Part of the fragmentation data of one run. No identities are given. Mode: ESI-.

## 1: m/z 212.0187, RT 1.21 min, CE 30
92.0488:29
134.0261:5
136.0418:22
140.9997:31
146.0957:41
148.1113:100
156.0107:21

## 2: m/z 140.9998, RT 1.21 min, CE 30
74.9374:92
77.0092:92
91.0709:100

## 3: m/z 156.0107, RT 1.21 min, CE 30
78.9720:2
79.9794:2
92.0489:48
156.0107:100

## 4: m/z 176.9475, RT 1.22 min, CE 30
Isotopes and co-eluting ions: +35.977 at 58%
94.9790:10
156.9413:100
158.9371:12
176.9474:19

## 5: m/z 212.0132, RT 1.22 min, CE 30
92.0489:29
134.0264:6
136.0419:24
140.9998:37
146.0956:49
148.1114:100
156.0105:22
197.0517:5
212.0094:5

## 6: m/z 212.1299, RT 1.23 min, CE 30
92.0488:33
134.0265:7
136.0418:23
140.9998:33
146.0956:49
148.1114:100
156.0108:26

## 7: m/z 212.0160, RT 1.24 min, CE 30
92.0488:31
134.0268:6
136.0419:25
140.9997:35
146.0958:52
148.1114:100
156.0106:20

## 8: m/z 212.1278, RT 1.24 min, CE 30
92.0489:30
134.0264:5
136.0421:25
140.9997:31
146.0958:49
148.1115:100
156.0108:21

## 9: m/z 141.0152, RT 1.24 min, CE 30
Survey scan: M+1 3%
108.7814:53
141.0185:100

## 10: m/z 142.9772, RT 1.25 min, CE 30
142.9778:44
143.0237:100
143.0351:26
143.1066:32

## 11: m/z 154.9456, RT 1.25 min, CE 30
72.9912:1
123.0105:1
154.9456:100

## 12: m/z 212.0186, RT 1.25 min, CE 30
92.0489:35
134.0266:5
136.0421:26
140.9998:37
146.0957:51
148.1114:100
156.0107:29

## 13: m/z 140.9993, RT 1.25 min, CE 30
79.8928:90
113.8028:100

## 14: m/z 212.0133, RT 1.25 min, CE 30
92.0489:31
134.0260:6
136.0419:24
140.9998:33
146.0957:43
148.1114:100
156.0108:24

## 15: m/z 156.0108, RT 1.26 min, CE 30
78.9716:2
79.9794:2
92.0489:43
149.1136:1
156.0107:100

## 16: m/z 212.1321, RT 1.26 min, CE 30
92.0488:32
134.0264:6
136.0418:25
140.9998:35
146.0957:49
148.1113:100
156.0107:22

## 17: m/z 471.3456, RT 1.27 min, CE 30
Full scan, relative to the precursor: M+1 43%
117.8334:1
117.8431:1
471.3456:100

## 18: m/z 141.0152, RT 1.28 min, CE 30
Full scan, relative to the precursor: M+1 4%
72.0402:60
76.9017:68
77.0002:100
81.9387:67
85.0909:70
99.0826:71
103.0448:65
104.9572:61
108.9491:59
109.9442:73
125.1172:70
126.0134:65
141.0184:74

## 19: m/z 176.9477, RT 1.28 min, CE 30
94.9787:6
156.9413:100
158.9372:10
176.9472:16

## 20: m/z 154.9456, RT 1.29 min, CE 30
87.8898:1
154.9456:100

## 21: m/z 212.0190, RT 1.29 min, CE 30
92.0489:32
134.0263:7
136.0419:23
140.9996:33
146.0958:46
148.1114:100
156.0108:21

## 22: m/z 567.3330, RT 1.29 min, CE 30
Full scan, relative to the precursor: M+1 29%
71.6056:3
82.9906:4
311.3878:4
471.3461:100

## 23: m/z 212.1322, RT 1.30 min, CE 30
92.0488:30
134.0265:6
136.0420:24
140.9998:31
146.0958:48
148.1114:100
156.0108:22
212.1358:7

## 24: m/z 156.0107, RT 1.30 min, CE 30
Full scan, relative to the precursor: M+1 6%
78.9718:2
79.9795:2
92.0488:48
156.0107:100

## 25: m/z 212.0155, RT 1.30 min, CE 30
92.0488:36
134.0264:6
136.0421:27
140.9997:36
146.0957:51
148.1114:100
156.0107:23

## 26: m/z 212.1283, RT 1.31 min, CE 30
92.0489:28
134.0262:6
136.0422:22
140.9997:32
146.0957:51
148.1114:100
156.0105:26
212.1318:6

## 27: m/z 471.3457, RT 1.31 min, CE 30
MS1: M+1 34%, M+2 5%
117.8329:1
117.8429:1
197.2855:1
471.3456:100

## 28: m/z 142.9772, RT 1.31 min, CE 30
98.1230:26
142.9771:100

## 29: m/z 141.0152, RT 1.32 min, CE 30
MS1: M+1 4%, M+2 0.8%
78.9733:77
122.8103:72
141.0190:100

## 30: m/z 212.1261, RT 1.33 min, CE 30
92.0488:31
134.0266:5
136.0420:26
140.9997:37
146.0958:46
148.1113:100
156.0105:24

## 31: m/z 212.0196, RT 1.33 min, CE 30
92.0489:31
136.0420:25
140.9998:32
146.0957:51
148.1114:100
156.0107:21

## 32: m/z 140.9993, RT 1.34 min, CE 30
77.5932:84
88.8939:84
89.8274:85
98.6080:100

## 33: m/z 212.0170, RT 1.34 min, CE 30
92.0489:31
134.0264:6
136.0419:24
140.9998:32
146.0958:48
148.1114:100
156.0106:24

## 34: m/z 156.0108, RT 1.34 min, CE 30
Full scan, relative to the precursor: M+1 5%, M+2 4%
78.9717:2
79.9795:2
92.0489:51
156.0107:100

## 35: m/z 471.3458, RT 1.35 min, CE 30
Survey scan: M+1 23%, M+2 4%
138.9584:1
234.9895:1
276.0820:1
310.2226:1
369.0924:1
418.3860:1
471.3458:100

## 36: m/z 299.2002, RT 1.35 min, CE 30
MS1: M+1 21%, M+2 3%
174.9903:1
217.0012:1
299.2001:100

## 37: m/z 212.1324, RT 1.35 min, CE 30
92.0488:34
134.0262:6
136.0419:26
140.9997:35
146.0957:48
148.1114:100
156.0108:23

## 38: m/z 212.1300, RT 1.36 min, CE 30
92.0488:30
134.0266:6
136.0419:22
140.9997:35
146.0958:53
148.1114:100
156.0107:25
199.1108:5

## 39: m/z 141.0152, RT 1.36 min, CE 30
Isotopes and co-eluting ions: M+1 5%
77.7600:76
93.6399:100

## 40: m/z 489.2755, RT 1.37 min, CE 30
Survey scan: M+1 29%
283.1091:100

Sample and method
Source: Homo sapiens
MS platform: Thermo Q Exactive Plus Orbitrap
Sample: material: jejunum lumen supernatant; time: time point 8; method: CSH, negative mode; factor: Time point 8
Data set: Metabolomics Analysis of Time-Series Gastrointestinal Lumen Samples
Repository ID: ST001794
